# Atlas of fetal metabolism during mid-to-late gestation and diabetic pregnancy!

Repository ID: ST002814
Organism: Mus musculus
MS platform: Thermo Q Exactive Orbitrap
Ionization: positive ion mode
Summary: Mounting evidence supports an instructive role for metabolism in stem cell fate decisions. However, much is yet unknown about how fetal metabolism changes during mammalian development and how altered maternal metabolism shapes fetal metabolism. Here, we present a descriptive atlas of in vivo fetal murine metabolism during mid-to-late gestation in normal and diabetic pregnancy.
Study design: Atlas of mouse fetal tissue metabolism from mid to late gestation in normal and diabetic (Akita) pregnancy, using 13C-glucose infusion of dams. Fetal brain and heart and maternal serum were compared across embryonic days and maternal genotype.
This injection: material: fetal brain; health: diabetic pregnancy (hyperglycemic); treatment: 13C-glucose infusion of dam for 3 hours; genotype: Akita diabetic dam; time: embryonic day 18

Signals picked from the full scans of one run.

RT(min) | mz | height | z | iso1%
9.89 | 621.569 | 1.3e5 | - | -
9.89 | 516.185 | 1.1e5 | 1 | 16
9.89 | 710.220 | 1.0e5 | - | -
9.89 | 380.129 | 9.9e4 | 1 | 19
9.89 | 322.124 | 8.8e4 | - | -
9.89 | 710.363 | 8.1e4 | - | -
9.89 | 547.164 | 8.1e4 | - | -
9.89 | 263.087 | 8.0e4 | - | -
9.89 | 424.155 | 6.1e4 | - | -
9.89 | 612.179 | 6.0e4 | - | -
9.89 | 158.044 | 6.0e4 | - | -
9.89 | 446.116 | 5.9e4 | - | -
9.89 | 812.092 | 4.4e4 | - | -
9.89 | 276.155 | 3.8e4 | - | -
9.89 | 269.076 | 3.6e4 | - | -
9.89 | 368.093 | 2.9e4 | - | -
9.89 | 76.274 | 2.8e4 | - | -
9.89 | 828.589 | 2.6e4 | - | -
9.89 | 569.146 | 2.3e4 | - | -
9.89 | 834.066 | 2.1e4 | - | -
9.89 | 621.945 | 2.0e4 | - | -
9.89 | 206.152 | 1.7e4 | - | -
9.89 | 257.168 | 1.4e4 | - | -
9.89 | 415.210 | 1.2e4 | - | -
9.89 | 162.112 | 1.1e4 | - | -
9.95 | 538.167 | 2.0e5 | 1 | 22
9.95 | 404.025 | 1.1e5 | - | -
9.95 | 349.061 | 4.4e4 | - | -
9.95 | 117.102 | 4.0e4 | - | -
9.95 | 447.038 | 3.5e4 | - | -
9.95 | 384.070 | 2.5e4 | - | -
9.95 | 425.043 | 1.8e4 | - | -
9.95 | 378.150 | 1.3e4 | - | -
10.00 | 192.050 | 5.7e4 | - | -
10.00 | 265.056 | 4.9e4 | - | -
10.00 | 187.000 | 3.4e4 | - | -
10.00 | 212.075 | 3.1e4 | - | -
10.00 | 204.147 | 1.7e4 | - | -
10.06 | 291.082 | 7.3e4 | - | -
10.06 | 290.098 | 7.0e4 | - | -
10.06 | 147.113 | 6.5e4 | - | -
10.06 | 203.006 | 4.1e4 | - | -
10.06 | 218.984 | 3.1e4 | - | -
10.06 | 313.064 | 3.0e4 | - | -
10.06 | 554.141 | 2.2e4 | - | -
10.06 | 243.137 | 1.5e4 | - | -
10.06 | 134.081 | 9.9e3 | - | -
10.06 | 342.170 | 7.1e3 | - | -
10.11 | 301.152 | 4.7e4 | - | -
10.11 | 537.098 | 3.3e4 | - | -
10.11 | 537.599 | 1.0e4 | - | -
10.11 | 536.164 | 9.7e3 | - | -
10.11 | 206.102 | 8.7e3 | - | -
10.11 | 195.065 | 8.4e3 | - | -
10.17 | 238.038 | 9.3e4 | - | -
10.17 | 746.097 | 2.6e4 | - | -
10.17 | 167.107 | 1.1e4 | - | -
10.17 | 123.117 | 7.8e3 | - | -
10.22 | 250.051 | 1.4e5 | 1 | 7
10.22 | 309.165 | 1.2e5 | 1 | 14
10.22 | 308.081 | 8.6e4 | - | -
10.22 | 355.018 | 7.9e4 | - | -
10.22 | 212.105 | 7.6e4 | - | -
10.22 | 590.088 | 7.0e4 | 1 | 21
10.22 | 188.115 | 6.4e4 | - | -
10.22 | 651.109 | 6.4e4 | 1 | 31
10.22 | 657.123 | 5.3e4 | - | -
10.22 | 382.200 | 4.8e4 | - | -
10.22 | 669.078 | 4.2e4 | 1 | 49
10.22 | 372.045 | 3.1e4 | - | -
10.22 | 146.165 | 3.0e4 | - | -
10.22 | 70.571 | 3.0e4 | - | -
10.22 | 824.246 | 2.9e4 | - | -
10.22 | 749.080 | 2.6e4 | - | -
10.22 | 754.177 | 1.6e4 | - | -
10.22 | 320.108 | 1.4e4 | - | -
10.22 | 377.000 | 1.4e4 | - | -
10.22 | 277.095 | 1.3e4 | - | -
10.22 | 274.176 | 1.2e4 | - | -
10.22 | 117.066 | 1.0e4 | - | -
10.22 | 439.210 | 9.2e3 | - | -
10.22 | 278.211 | 8.5e3 | - | -
10.22 | 213.132 | 7.6e3 | - | -
10.22 | 229.154 | 7.4e3 | - | -
10.22 | 394.188 | 6.9e3 | - | -
10.28 | 212.062 | 1.0e5 | - | -
10.28 | 399.144 | 5.7e4 | - | -
10.28 | 277.103 | 5.7e4 | - | -
10.28 | 375.223 | 5.4e4 | - | -
10.28 | 316.161 | 2.3e4 | - | -
10.28 | 612.126 | 2.1e4 | - | -
10.28 | 212.121 | 1.3e4 | - | -
10.28 | 673.090 | 1.3e4 | - | -
10.28 | 104.043 | 1.1e4 | - | -
10.28 | 89.071 | 1.1e4 | - | -
10.28 | 175.119 | 9.3e3 | - | -
10.28 | 311.199 | 8.2e3 | - | -
10.28 | 216.123 | 7.2e3 | - | -
10.28 | 115.112 | 7.0e3 | - | -
10.34 | 733.106 | 5.7e4 | 1 | 35
10.34 | 212.178 | 5.7e4 | - | -
10.34 | 270.058 | 1.8e4 | - | -
10.34 | 556.137 | 1.8e4 | - | -
10.34 | 755.093 | 1.6e4 | - | -
10.34 | 173.117 | 8.6e3 | - | -
10.39 | 103.087 | 1.8e5 | - | -
10.39 | 711.125 | 1.1e5 | 1 | 29
10.39 | 212.130 | 7.7e4 | - | -
10.39 | 248.076 | 6.6e4 | - | -
10.39 | 249.071 | 3.5e4 | - | -
10.39 | 245.076 | 3.0e4 | - | -
10.39 | 285.069 | 2.1e4 | - | -
10.39 | 118.101 | 6.8e3 | - | -
10.45 | 198.943 | 2.7e4 | - | -
10.45 | 158.912 | 1.8e4 | - | -
10.45 | 212.139 | 1.3e4 | - | -
10.45 | 95.061 | 1.1e4 | - | -
10.51 | 142.938 | 1.0e5 | - | -
10.51 | 212.053 | 2.9e4 | - | -
10.51 | 164.920 | 2.6e4 | - | -
10.51 | 284.196 | 2.4e4 | - | -
10.51 | 244.023 | 2.4e4 | - | -
10.51 | 260.001 | 2.0e4 | - | -
10.51 | 262.887 | 1.8e4 | - | -
10.51 | 257.932 | 1.8e4 | - | -
10.51 | 224.979 | 1.7e4 | - | -
10.51 | 338.030 | 1.6e4 | - | -
10.51 | 183.965 | 1.6e4 | - | -
10.51 | 193.988 | 1.5e4 | - | -
10.51 | 218.975 | 1.3e4 | - | -
10.51 | 202.997 | 1.3e4 | - | -
10.51 | 277.031 | 1.1e4 | - | -
10.51 | 294.058 | 1.1e4 | - | -
10.51 | 262.897 | 1.1e4 | - | -
10.51 | 240.957 | 1.1e4 | - | -
10.51 | 240.915 | 1.0e4 | - | -
10.51 | 354.025 | 9.2e3 | - | -
10.51 | 318.892 | 9.1e3 | - | -
10.51 | 314.170 | 8.6e3 | - | -
10.51 | 299.013 | 8.5e3 | - | -
10.51 | 300.974 | 8.1e3 | - | -
10.51 | 184.133 | 6.8e3 | - | -
10.51 | 204.159 | 6.5e3 | - | -
10.57 | 250.038 | 1.1e4 | - | -
10.57 | 173.136 | 6.7e3 | - | -
10.63 | 502.001 | 1.3e5 | 1 | 14
10.63 | 466.013 | 9.1e4 | 1 | 12
10.63 | 212.176 | 5.0e4 | - | -
10.63 | 484.975 | 3.7e4 | - | -
10.63 | 506.959 | 3.5e4 | - | -
10.63 | 547.970 | 3.1e4 | - | -
10.63 | 205.129 | 2.8e4 | - | -
10.63 | 189.190 | 1.9e4 | - | -
10.63 | 487.995 | 1.8e4 | - | -
10.63 | 189.169 | 1.8e4 | - | -
10.63 | 523.971 | 1.7e4 | - | -
10.63 | 507.027 | 1.4e4 | - | -
10.63 | 152.056 | 1.3e4 | - | -
10.63 | 522.008 | 1.2e4 | - | -
10.63 | 233.149 | 1.1e4 | - | -
10.63 | 655.118 | 1.0e4 | - | -
10.63 | 506.943 | 8.4e3 | - | -
10.63 | 264.159 | 7.2e3 | - | -
10.63 | 190.144 | 6.5e3 | - | -
10.63 | 564.997 | 6.1e3 | - | -
10.68 | 298.187 | 7.2e4 | 1 | 11
10.68 | 230.990 | 5.1e4 | - | -
10.68 | 268.066 | 1.8e4 | - | -
10.68 | 231.993 | 1.6e4 | - | -
10.68 | 193.034 | 8.8e3 | - | -
10.68 | 528.940 | 8.4e3 | - | -
10.68 | 218.150 | 7.4e3 | - | -
10.68 | 118.073 | 6.6e3 | - | -
10.68 | 202.144 | 6.5e3 | - | -
10.68 | 150.058 | 5.8e3 | - | -
10.74 | 210.061 | 8.8e4 | - | -
10.74 | 216.019 | 7.7e4 | - | -
10.74 | 217.023 | 7.3e4 | - | -
10.74 | 297.056 | 3.3e4 | - | -
10.74 | 211.064 | 3.2e4 | - | -
10.74 | 212.068 | 2.6e4 | - | -
10.74 | 190.157 | 2.1e4 | - | -
10.74 | 218.026 | 2.0e4 | - | -
10.74 | 256.030 | 1.4e4 | - | -
10.74 | 232.997 | 1.4e4 | - | -
10.74 | 278.012 | 1.3e4 | - | -
10.74 | 254.161 | 1.0e4 | - | -
10.74 | 104.059 | 1.0e4 | - | -
10.74 | 238.001 | 9.5e3 | - | -
10.74 | 213.071 | 7.3e3 | - | -
10.74 | 205.004 | 6.7e3 | - | -
10.74 | 274.040 | 6.5e3 | - | -
10.80 | 606.083 | 5.2e4 | 1 | 36
10.80 | 264.071 | 2.6e4 | - | -
10.80 | 236.998 | 2.4e4 | - | -
10.80 | 189.187 | 1.8e4 | - | -
10.80 | 332.053 | 1.4e4 | - | -
10.80 | 298.059 | 1.3e4 | - | -
10.80 | 609.093 | 1.3e4 | - | -
10.80 | 299.063 | 1.1e4 | - | -
10.80 | 260.010 | 9.3e3 | - | -
10.80 | 239.004 | 8.4e3 | - | -
10.80 | 331.002 | 5.8e3 | - | -
10.80 | 410.030 | 5.2e3 | - | -
10.86 | 406.145 | 2.8e4 | - | -
10.86 | 133.090 | 1.1e4 | - | -
10.86 | 244.033 | 6.3e3 | - | -
10.86 | 300.891 | 6.0e3 | - | -
10.92 | 369.249 | 7.9e4 | 1 | 19
10.92 | 185.128 | 1.8e4 | - | -
10.92 | 161.103 | 1.2e4 | - | -
10.92 | 342.006 | 9.9e3 | - | -
10.92 | 347.023 | 7.6e3 | - | -
10.92 | 169.086 | 6.0e3 | - | -
10.98 | 133.137 | 3.4e4 | - | -
10.98 | 212.174 | 2.7e4 | - | -
10.98 | 322.992 | 2.4e4 | - | -
10.98 | 133.082 | 1.4e4 | - | -
10.98 | 527.033 | 1.4e4 | - | -
10.98 | 135.080 | 5.6e3 | - | -
11.03 | 155.079 | 9.1e4 | 1 | 7
11.03 | 357.249 | 8.1e4 | 1 | 18
11.03 | 306.092 | 5.0e4 | - | -
11.03 | 344.184 | 4.6e4 | - | -
11.03 | 212.105 | 3.9e4 | - | -
11.03 | 136.107 | 2.9e4 | - | -
11.03 | 177.061 | 2.8e4 | - | -
11.03 | 328.074 | 2.3e4 | - | -
11.03 | 483.991 | 1.9e4 | - | -
11.03 | 70.066 | 1.9e4 | - | -
11.03 | 179.128 | 1.8e4 | - | -
11.03 | 195.059 | 1.4e4 | - | -
11.03 | 196.093 | 1.2e4 | - | -
11.03 | 177.087 | 1.1e4 | - | -
11.03 | 171.053 | 9.7e3 | - | -
11.03 | 354.035 | 9.5e3 | - | -
11.03 | 185.990 | 7.8e3 | - | -
11.03 | 137.110 | 7.1e3 | - | -
11.03 | 275.037 | 6.9e3 | - | -
11.03 | 99.056 | 5.8e3 | - | -
11.03 | 299.305 | 5.6e3 | - | -
11.10 | 464.080 | 1.2e5 | 1 | 44
11.10 | 133.114 | 3.4e4 | - | -
11.10 | 133.138 | 3.4e4 | - | -
11.10 | 134.094 | 3.3e4 | - | -
11.10 | 163.108 | 2.8e4 | - | -
11.10 | 486.062 | 2.3e4 | - | -
11.10 | 188.176 | 1.7e4 | - | -
11.10 | 133.104 | 1.4e4 | - | -
11.10 | 133.076 | 1.2e4 | - | -
11.10 | 116.084 | 1.1e4 | - | -
11.10 | 116.057 | 7.9e3 | - | -
11.10 | 178.115 | 6.8e3 | - | -
11.10 | 127.112 | 4.9e3 | - | -
11.15 | 133.057 | 3.9e4 | - | -
11.15 | 306.075 | 3.8e4 | - | -
11.15 | 280.983 | 8.5e3 | - | -
11.15 | 288.253 | 5.2e3 | - | -
11.15 | 184.133 | 5.0e3 | - | -
11.15 | 143.070 | 4.8e3 | - | -
11.21 | 424.101 | 2.5e4 | - | -
11.21 | 372.034 | 2.0e4 | - | -
11.21 | 133.116 | 1.7e4 | - | -
11.21 | 328.057 | 9.9e3 | - | -
11.21 | 243.158 | 6.5e3 | - | -
11.21 | 112.051 | 4.9e3 | - | -
11.27 | 201.972 | 1.9e4 | - | -
11.27 | 212.075 | 1.7e4 | - | -
11.27 | 223.954 | 1.6e4 | - | -
11.27 | 239.932 | 1.1e4 | - | -
11.27 | 104.059 | 7.1e3 | - | -
11.27 | 147.168 | 5.1e3 | - | -
11.32 | 142.948 | 9.2e4 | - | -
11.32 | 144.102 | 2.8e4 | - | -
11.32 | 250.038 | 1.4e4 | - | -
11.32 | 340.019 | 1.4e4 | - | -
11.32 | 262.906 | 8.5e3 | - | -
11.32 | 242.907 | 7.2e3 | - | -
11.32 | 340.062 | 5.8e3 | - | -
11.32 | 170.129 | 5.0e3 | - | -
11.38 | 183.110 | 3.2e4 | - | -
11.38 | 372.215 | 3.1e4 | - | -
11.38 | 212.117 | 1.8e4 | - | -
11.38 | 162.125 | 1.6e4 | - | -
11.38 | 384.966 | 1.5e4 | - | -
11.38 | 188.139 | 1.2e4 | - | -
11.38 | 222.920 | 9.2e3 | - | -
11.38 | 116.107 | 6.3e3 | - | -
11.38 | 188.092 | 6.1e3 | - | -
11.38 | 205.118 | 5.8e3 | - | -
11.38 | 200.201 | 5.7e3 | - | -
11.38 | 92.071 | 5.5e3 | - | -
11.38 | 195.974 | 5.3e3 | - | -
11.45 | 341.002 | 8.0e4 | - | -
11.45 | 358.029 | 5.9e4 | - | -
11.45 | 362.984 | 4.5e4 | - | -
11.45 | 205.092 | 1.1e4 | - | -
11.45 | 180.904 | 7.2e3 | - | -
11.50 | 598.067 | 5.5e4 | 1 | 15
11.50 | 217.950 | 2.4e4 | - | -
11.50 | 603.023 | 2.0e4 | - | -
11.50 | 163.033 | 1.4e4 | - | -
11.50 | 158.922 | 1.2e4 | - | -
11.50 | 161.149 | 6.9e3 | - | -
11.50 | 200.164 | 5.8e3 | - | -
11.50 | 313.983 | 5.0e3 | - | -
11.56 | 177.102 | 6.2e4 | 1 | 10
11.56 | 160.076 | 5.3e4 | - | -
11.56 | 291.068 | 1.3e4 | - | -
11.56 | 396.915 | 6.8e3 | - | -
11.56 | 270.181 | 5.5e3 | - | -
11.62 | 523.997 | 6.7e4 | 1 | 12
11.62 | 499.079 | 1.8e4 | - | -
11.62 | 203.052 | 1.6e4 | - | -
11.62 | 563.976 | 1.5e4 | - | -
11.62 | 545.981 | 1.5e4 | - | -
11.62 | 160.108 | 1.5e4 | - | -
11.62 | 203.150 | 1.0e4 | - | -
11.62 | 562.993 | 1.0e4 | - | -
11.62 | 290.034 | 8.6e3 | - | -
11.62 | 219.983 | 7.9e3 | - | -
11.62 | 136.950 | 7.8e3 | - | -
11.62 | 586.993 | 6.6e3 | - | -
11.62 | 370.981 | 5.6e3 | - | -
11.68 | 128.954 | 4.5e4 | - | -
11.68 | 220.925 | 2.6e4 | - | -
11.68 | 120.972 | 2.3e4 | - | -
11.68 | 186.944 | 2.0e4 | - | -
11.68 | 168.946 | 1.4e4 | - | -
11.68 | 242.999 | 1.4e4 | - | -
11.68 | 297.960 | 1.1e4 | - | -
11.68 | 177.994 | 6.6e3 | - | -
11.68 | 143.048 | 6.4e3 | - | -
11.68 | 239.964 | 6.3e3 | - | -
11.68 | 261.191 | 6.0e3 | - | -
11.68 | 251.978 | 5.2e3 | - | -
11.68 | 190.144 | 4.6e3 | - | -
11.74 | 193.095 | 5.0e4 | - | -
11.74 | 164.930 | 3.5e4 | - | -
11.74 | 209.069 | 3.2e4 | - | -
11.74 | 261.121 | 2.9e4 | - | -
11.74 | 144.927 | 2.4e4 | - | -
11.74 | 162.929 | 2.1e4 | - | -
11.74 | 202.068 | 1.2e4 | - | -
11.74 | 96.958 | 1.1e4 | - | -
11.74 | 180.062 | 1.1e4 | - | -
11.74 | 375.937 | 9.4e3 | - | -
11.74 | 273.960 | 8.6e3 | - | -
11.74 | 585.959 | 6.9e3 | - | -
11.74 | 346.981 | 6.8e3 | - | -
11.74 | 274.175 | 6.2e3 | - | -
11.74 | 140.021 | 5.6e3 | - | -
11.74 | 126.053 | 5.6e3 | - | -
11.74 | 274.931 | 5.5e3 | - | -
11.74 | 226.936 | 5.5e3 | - | -
11.74 | 166.975 | 5.2e3 | - | -
11.79 | 137.984 | 3.5e4 | - | -
11.79 | 122.006 | 3.2e4 | - | -
11.79 | 202.921 | 1.8e4 | - | -
11.79 | 256.059 | 1.7e4 | - | -
11.79 | 203.956 | 1.6e4 | - | -
11.79 | 275.091 | 1.6e4 | - | -
11.79 | 274.056 | 1.3e4 | - | -
11.79 | 212.139 | 1.3e4 | - | -
11.79 | 197.008 | 1.1e4 | - | -
11.79 | 198.001 | 9.6e3 | - | -
11.79 | 351.937 | 8.0e3 | - | -
11.79 | 179.028 | 7.1e3 | - | -
11.79 | 129.127 | 5.4e3 | - | -
11.85 | 325.160 | 6.2e4 | 1 | 11
11.85 | 487.212 | 8.6e3 | - | -
11.85 | 274.993 | 7.5e3 | - | -
11.85 | 250.994 | 7.4e3 | - | -
11.85 | 405.199 | 7.1e3 | - | -
11.91 | 257.180 | 1.7e5 | - | -
11.91 | 147.161 | 7.6e4 | - | -
11.91 | 257.153 | 7.0e4 | - | -
11.91 | 84.081 | 3.4e4 | - | -
11.91 | 260.171 | 3.2e4 | - | -
11.91 | 256.176 | 2.1e4 | - | -
11.91 | 347.142 | 1.7e4 | - | -
11.91 | 289.041 | 1.5e4 | - | -
11.91 | 89.108 | 1.1e4 | - | -
11.91 | 165.070 | 7.1e3 | - | -
11.97 | 209.075 | 6.9e4 | - | -
11.97 | 231.069 | 3.3e4 | - | -
11.97 | 266.078 | 3.1e4 | - | -
11.97 | 254.170 | 2.8e4 | - | -
11.97 | 363.046 | 2.8e4 | - | -
11.97 | 249.067 | 2.5e4 | - | -
11.97 | 267.059 | 2.5e4 | - | -
11.97 | 225.052 | 2.3e4 | - | -
11.97 | 311.035 | 1.7e4 | - | -
11.97 | 251.054 | 1.3e4 | - | -
11.97 | 246.078 | 1.2e4 | - | -
11.97 | 211.072 | 1.1e4 | - | -
11.97 | 246.224 | 1.1e4 | - | -
11.97 | 380.170 | 1.1e4 | - | -
11.97 | 198.112 | 9.8e3 | - | -
11.97 | 221.017 | 7.6e3 | - | -
